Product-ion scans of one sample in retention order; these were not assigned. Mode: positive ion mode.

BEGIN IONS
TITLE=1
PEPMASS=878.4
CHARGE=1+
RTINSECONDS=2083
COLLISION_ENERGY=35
551.3 105
765.6 594
779.5 131
833.6 211
842.3 120
843.5 148
850.5 639
859.5 177
860.5 962
861.5 999
END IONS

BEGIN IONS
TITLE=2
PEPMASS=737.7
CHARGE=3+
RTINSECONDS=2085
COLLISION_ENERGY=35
403.2 457
560.9 411
663.5 489
710.9 543
726.4 512
791.5 496
878.6 416
904.9 453
1024.9 601
1033.4 999
END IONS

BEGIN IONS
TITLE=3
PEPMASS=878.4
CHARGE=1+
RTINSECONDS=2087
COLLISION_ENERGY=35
761.5 113
765.4 641
779.6 150
833.6 182
842.2 118
843.5 156
850.5 631
859.6 194
860.6 876
861.5 999
END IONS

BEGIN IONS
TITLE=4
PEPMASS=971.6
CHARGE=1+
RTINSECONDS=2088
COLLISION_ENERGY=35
458.5 215
482.3 163
496.2 505
594.6 280
595.4 999
613.4 359
694.4 158
708.5 572
726.4 504
807.5 205
END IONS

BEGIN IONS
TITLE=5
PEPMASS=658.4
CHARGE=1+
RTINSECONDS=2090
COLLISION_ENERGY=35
246.2 241
300.0 504
385.1 223
413.2 832
458.5 999
467.3 248
484.5 348
512.3 452
639.4 266
640.2 351
END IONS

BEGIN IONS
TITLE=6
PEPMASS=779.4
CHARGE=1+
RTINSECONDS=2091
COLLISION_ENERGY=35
480.3 223
551.3 356
664.5 440
665.7 158
666.5 377
744.3 238
751.5 472
760.7 509
761.6 995
762.5 999
END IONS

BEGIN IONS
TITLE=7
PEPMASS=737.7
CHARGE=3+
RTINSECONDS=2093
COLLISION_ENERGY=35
403.3 509
561.0 427
663.4 464
710.9 501
726.6 512
766.4 425
791.5 449
905.0 521
1024.6 468
1033.4 999
END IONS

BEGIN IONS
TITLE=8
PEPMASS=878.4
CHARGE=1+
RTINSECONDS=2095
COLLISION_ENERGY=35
664.4 132
761.4 120
763.5 120
765.5 485
779.6 150
843.5 187
850.5 585
859.7 206
860.6 925
861.5 999
END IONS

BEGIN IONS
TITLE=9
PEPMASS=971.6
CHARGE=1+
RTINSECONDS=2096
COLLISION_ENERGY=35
367.2 137
496.3 227
594.7 108
595.3 999
613.3 412
708.3 607
726.6 346
807.7 202
825.4 165
954.0 204
END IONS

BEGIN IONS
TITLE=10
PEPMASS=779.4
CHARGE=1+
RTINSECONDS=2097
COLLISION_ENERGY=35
480.3 297
551.4 310
647.4 184
664.5 443
666.3 456
744.4 244
751.6 262
760.5 429
761.4 999
762.4 958
END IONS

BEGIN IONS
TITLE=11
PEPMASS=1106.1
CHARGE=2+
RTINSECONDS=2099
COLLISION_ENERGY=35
878.4 591
956.9 475
1088.7 999
1091.5 916
1220.7 657
1333.7 990
1334.9 518
1432.8 653
1547.8 632
1548.9 771
END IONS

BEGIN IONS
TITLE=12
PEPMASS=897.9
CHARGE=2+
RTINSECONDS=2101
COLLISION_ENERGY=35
447.3 213
633.4 130
690.5 424
777.5 999
880.3 290
1000.5 420
1018.4 182
1087.5 135
1330.6 143
1348.5 105
END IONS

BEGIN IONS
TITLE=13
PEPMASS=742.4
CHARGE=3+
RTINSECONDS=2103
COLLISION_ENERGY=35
417.3 488
677.5 735
711.1 999
731.4 543
766.8 631
775.2 428
805.6 536
848.8 415
905.3 509
1033.8 503
END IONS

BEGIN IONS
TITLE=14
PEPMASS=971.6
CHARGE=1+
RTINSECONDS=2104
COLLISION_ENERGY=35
458.4 157
481.8 235
496.3 308
595.2 999
613.3 422
708.5 493
712.5 183
726.4 498
807.6 157
953.0 210
END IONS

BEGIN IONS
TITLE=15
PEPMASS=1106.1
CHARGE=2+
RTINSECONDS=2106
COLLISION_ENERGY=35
878.5 541
956.9 587
991.6 541
1088.5 843
1089.4 515
1091.7 974
1220.7 468
1333.8 999
1432.8 512
1548.0 759
END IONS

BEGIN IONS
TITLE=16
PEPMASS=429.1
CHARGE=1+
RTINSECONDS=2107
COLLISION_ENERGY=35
318.9 52
341.1 999
357.7 26
358.8 122
410.3 53
411.1 103
412.2 20
END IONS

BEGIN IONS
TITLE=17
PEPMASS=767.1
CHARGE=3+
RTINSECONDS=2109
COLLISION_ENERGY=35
605.4 93
653.2 141
755.5 278
977.6 230
1012.0 80
1020.6 76
1060.2 96
1068.5 391
1069.2 86
1077.3 999
END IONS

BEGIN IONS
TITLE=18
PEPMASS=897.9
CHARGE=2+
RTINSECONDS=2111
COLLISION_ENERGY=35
447.4 232
633.4 115
690.5 375
777.5 999
778.5 281
880.3 350
1000.5 398
1001.5 108
1018.6 156
1330.6 156
END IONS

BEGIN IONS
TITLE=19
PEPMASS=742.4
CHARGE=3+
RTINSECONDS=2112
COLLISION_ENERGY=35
417.3 557
530.4 633
677.6 952
710.9 999
731.1 978
766.5 569
805.6 694
840.1 611
1024.8 599
1033.4 664
END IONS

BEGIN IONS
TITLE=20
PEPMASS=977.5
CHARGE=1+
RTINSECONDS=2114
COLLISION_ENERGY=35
701.0 60
767.4 39
814.6 81
862.6 47
913.6 999
928.7 50
941.5 38
958.9 59
959.7 79
960.5 84
END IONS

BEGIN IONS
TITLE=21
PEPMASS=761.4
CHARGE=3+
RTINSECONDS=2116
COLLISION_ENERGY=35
630.4 328
710.7 331
719.4 999
720.1 831
740.4 294
743.4 744
744.2 466
749.9 465
977.7 390
1068.4 320
END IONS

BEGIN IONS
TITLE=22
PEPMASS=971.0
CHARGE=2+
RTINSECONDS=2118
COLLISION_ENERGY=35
840.2 656
848.7 971
878.6 947
896.8 999
905.0 878
905.7 655
950.4 403
954.0 502
1063.6 524
1120.7 846
END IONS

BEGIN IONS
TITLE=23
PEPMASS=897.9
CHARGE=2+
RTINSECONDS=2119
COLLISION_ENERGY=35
447.4 225
633.4 119
690.5 359
777.5 999
880.3 273
1000.5 435
1018.5 165
1087.4 94
1330.6 140
1348.7 96
END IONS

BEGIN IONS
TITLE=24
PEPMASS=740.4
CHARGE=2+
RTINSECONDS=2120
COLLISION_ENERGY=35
387.3 392
500.5 254
591.1 261
685.5 448
722.4 282
813.6 511
960.7 374
1017.6 999
1093.7 234
1180.9 240
END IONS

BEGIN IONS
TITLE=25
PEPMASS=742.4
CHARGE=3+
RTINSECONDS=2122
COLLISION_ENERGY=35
417.4 678
530.4 617
560.9 633
677.5 999
710.9 909
731.2 881
766.6 700
805.6 837
848.7 554
1033.4 945
END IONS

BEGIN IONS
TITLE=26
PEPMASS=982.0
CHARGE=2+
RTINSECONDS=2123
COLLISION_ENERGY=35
786.0 153
859.9 335
878.6 156
902.3 238
907.5 156
916.3 999
917.4 269
964.6 329
965.3 833
1120.6 142
END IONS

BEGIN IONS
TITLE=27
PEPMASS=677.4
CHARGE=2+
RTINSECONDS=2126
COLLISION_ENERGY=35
564.0 719
575.5 999
579.4 257
609.9 221
618.9 512
659.4 250
668.5 296
921.6 340
989.6 284
1034.7 439
END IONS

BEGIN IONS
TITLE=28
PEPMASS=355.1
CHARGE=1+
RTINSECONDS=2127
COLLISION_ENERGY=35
267.0 999
284.9 170
336.5 34
337.2 60
339.2 43
END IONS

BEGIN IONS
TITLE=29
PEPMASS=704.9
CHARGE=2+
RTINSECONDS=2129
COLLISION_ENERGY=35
505.3 247
610.2 223
668.4 754
687.0 288
695.9 269
723.3 241
781.6 815
944.6 999
1045.6 585
1158.7 306
END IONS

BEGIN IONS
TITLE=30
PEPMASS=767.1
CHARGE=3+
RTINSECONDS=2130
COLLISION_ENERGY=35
653.6 113
746.1 103
749.0 129
749.7 118
755.4 265
977.6 272
1060.0 148
1068.5 340
1069.2 131
1077.4 999
END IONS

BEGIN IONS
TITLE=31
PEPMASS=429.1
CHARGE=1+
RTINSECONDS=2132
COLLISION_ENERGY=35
209.0 24
318.9 56
341.0 999
358.6 121
410.3 54
411.1 108
END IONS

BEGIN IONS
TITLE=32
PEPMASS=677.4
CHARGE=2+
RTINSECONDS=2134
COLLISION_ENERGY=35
564.0 840
575.5 999
579.4 329
610.1 297
619.0 456
659.3 261
668.4 337
921.6 320
989.6 258
1034.6 395
END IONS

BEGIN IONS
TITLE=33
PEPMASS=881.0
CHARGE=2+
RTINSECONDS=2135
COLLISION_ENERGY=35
686.6 999
785.5 187
857.4 215
862.0 131
862.8 249
863.6 284
985.7 185
1075.6 282
1086.8 220
1297.0 245
END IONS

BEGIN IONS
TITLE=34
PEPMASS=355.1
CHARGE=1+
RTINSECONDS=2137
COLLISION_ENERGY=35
267.0 999
285.0 141
336.3 23
337.1 57
339.1 39
END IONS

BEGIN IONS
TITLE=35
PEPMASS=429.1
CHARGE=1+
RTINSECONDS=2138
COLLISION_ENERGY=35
318.9 72
341.0 999
357.7 35
358.6 114
410.3 46
411.1 106
412.1 22
END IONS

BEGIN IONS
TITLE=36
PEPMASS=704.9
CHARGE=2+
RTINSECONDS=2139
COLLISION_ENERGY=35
590.1 248
668.4 999
686.1 420
686.9 854
695.2 486
741.5 244
781.6 802
944.4 298
1045.6 443
1158.8 381
END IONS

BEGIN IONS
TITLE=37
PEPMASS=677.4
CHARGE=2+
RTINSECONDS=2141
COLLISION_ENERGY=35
563.9 689
575.5 999
579.4 353
610.0 288
619.1 446
659.7 371
668.5 316
921.6 367
989.6 264
1034.6 460
END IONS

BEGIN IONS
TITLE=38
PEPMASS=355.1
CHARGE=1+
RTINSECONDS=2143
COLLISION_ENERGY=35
267.0 999
269.1 25
285.0 183
336.3 22
337.1 56
339.2 49
END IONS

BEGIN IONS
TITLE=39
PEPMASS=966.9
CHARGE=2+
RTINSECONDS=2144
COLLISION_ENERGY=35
369.4 882
861.5 493
948.4 300
949.5 506
1024.7 484
1153.5 421
1316.7 567
1317.7 391
1564.8 999
1565.8 467
END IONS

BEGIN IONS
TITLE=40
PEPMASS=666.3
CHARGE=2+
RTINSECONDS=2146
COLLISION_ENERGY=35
551.3 289
608.1 366
620.1 286
630.2 310
643.7 338
647.8 755
648.6 999
649.6 420
1012.8 452
1127.6 385
END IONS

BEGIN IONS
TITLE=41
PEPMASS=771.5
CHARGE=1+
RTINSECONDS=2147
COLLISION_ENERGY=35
300.2 290
359.3 327
413.1 655
458.4 654
498.4 354
512.4 890
526.3 999
625.4 405
753.2 813
754.2 445
END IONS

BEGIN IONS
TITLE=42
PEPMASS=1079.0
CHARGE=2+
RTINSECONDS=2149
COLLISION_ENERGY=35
946.5 41
964.5 611
1041.6 70
1061.3 96
1063.7 41
1175.6 126
1176.6 92
1193.5 999
1264.6 45
1680.7 96
END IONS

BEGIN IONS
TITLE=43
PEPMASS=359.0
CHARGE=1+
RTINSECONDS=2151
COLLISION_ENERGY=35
147.1 130
268.1 67
269.1 156
270.0 207
271.0 70
327.0 83
340.4 243
341.1 999
342.1 100
359.0 79
END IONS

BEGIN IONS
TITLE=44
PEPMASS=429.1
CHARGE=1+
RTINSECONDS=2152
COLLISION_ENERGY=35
319.0 71
341.1 999
358.5 115
410.4 54
411.2 94
412.3 24
END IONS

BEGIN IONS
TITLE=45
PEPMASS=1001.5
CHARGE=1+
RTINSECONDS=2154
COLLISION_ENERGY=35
753.4 791
754.5 237
771.5 214
795.3 251
848.5 224
849.5 462
866.5 999
867.6 457
884.7 347
983.7 575
END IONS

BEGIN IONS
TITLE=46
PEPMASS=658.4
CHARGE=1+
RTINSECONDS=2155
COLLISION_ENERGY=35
300.3 434
413.3 609
458.4 999
467.2 272
484.6 225
512.4 300
616.9 821
617.7 215
639.3 284
640.2 512
END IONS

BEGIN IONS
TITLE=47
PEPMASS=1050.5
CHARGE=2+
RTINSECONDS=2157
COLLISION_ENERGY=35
889.5 87
893.4 66
907.5 999
1033.1 69
1175.6 225
1176.6 97
1193.1 123
1193.7 828
1207.5 69
1681.0 116
END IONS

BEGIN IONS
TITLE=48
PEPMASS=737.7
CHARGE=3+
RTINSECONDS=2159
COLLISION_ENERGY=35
403.4 667
663.4 492
711.1 773
726.5 833
775.0 523
896.4 576
905.1 806
997.9 555
1024.8 687
1033.2 999
END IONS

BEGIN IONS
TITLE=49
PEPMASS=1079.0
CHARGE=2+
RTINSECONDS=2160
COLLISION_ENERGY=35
946.7 99
964.0 126
964.6 519
1041.6 134
1060.4 87
1061.5 243
1063.8 65
1175.6 165
1176.6 74
1193.5 999
END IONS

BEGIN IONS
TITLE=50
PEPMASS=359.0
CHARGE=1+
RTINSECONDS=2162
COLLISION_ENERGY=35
147.1 130
269.1 137
270.0 148
271.1 67
288.0 74
315.1 67
327.0 61
340.9 999
342.1 70
359.0 66
END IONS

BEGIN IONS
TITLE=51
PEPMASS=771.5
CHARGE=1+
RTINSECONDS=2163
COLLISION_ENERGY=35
413.2 839
458.4 540
498.4 377
508.2 332
512.2 999
526.4 953
625.5 664
669.4 390
752.8 421
753.6 494
END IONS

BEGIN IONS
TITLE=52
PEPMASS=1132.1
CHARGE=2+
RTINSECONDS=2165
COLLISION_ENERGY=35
459.4 244
900.6 239
1014.7 999
1114.6 785
1231.6 290
1285.8 406
1456.9 429
1571.8 240
1672.9 243
1788.0 500
END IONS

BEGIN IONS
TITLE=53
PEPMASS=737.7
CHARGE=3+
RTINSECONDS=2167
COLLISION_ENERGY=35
403.3 512
663.5 513
711.1 776
726.2 579
766.5 546
791.4 462
896.5 505
905.3 992
1024.7 559
1033.3 999
END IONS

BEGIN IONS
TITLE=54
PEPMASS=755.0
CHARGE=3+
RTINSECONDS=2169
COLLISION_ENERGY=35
616.6 361
709.1 393
737.2 555
737.9 546
743.6 999
829.7 390
894.5 639
1003.1 407
1014.5 622
1059.2 651
END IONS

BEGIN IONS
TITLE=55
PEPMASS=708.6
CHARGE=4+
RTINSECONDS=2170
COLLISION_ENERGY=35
584.9 537
641.5 413
677.0 675
690.2 531
691.1 670
740.7 811
775.9 810
832.7 978
882.1 625
896.0 999
END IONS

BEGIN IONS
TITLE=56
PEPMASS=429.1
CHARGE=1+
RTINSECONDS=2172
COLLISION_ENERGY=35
318.9 46
341.1 999
358.3 100
359.1 23
410.4 52
411.2 81
END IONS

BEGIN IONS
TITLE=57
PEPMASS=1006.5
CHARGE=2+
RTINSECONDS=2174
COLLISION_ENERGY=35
840.3 573
848.5 567
878.6 889
896.5 999
904.9 601
962.3 960
989.4 483
991.6 767
1120.6 859
1134.6 625
END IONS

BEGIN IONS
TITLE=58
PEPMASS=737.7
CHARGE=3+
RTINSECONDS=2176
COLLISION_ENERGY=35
403.3 474
663.4 628
710.8 806
766.6 764
878.6 700
896.5 656
905.0 497
997.7 528
1024.8 543
1033.3 999
END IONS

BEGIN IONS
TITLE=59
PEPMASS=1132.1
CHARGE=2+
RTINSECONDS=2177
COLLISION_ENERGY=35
1014.5 999
1079.3 599
1096.1 523
1096.7 959
1101.6 652
1113.6 795
1114.7 848
1367.6 645
1673.0 543
1787.8 741
END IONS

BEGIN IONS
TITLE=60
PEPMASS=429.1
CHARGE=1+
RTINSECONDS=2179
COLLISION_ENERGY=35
319.1 42
341.1 999
358.0 27
358.7 78
410.3 42
411.1 80
END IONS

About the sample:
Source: Homo sapiens
Mass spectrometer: Thermo LTQ XL
Study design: In-gel proteomic characterization of pooled exercise-induced sweat to deepen coverage of the sweat protein content. Pooled sweat was separated on two SDS-PAGE gels with different loading (peptide-based vs protein-based), and gel slices were analysed.
This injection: method: gel loaded with 2ug_Protein; fraction: gel slice N; material: sweat; treatment: exercise on treadmill
Dataset: The in-gel proteomic characterization of exercise-induced sweat - (part III)
Accession: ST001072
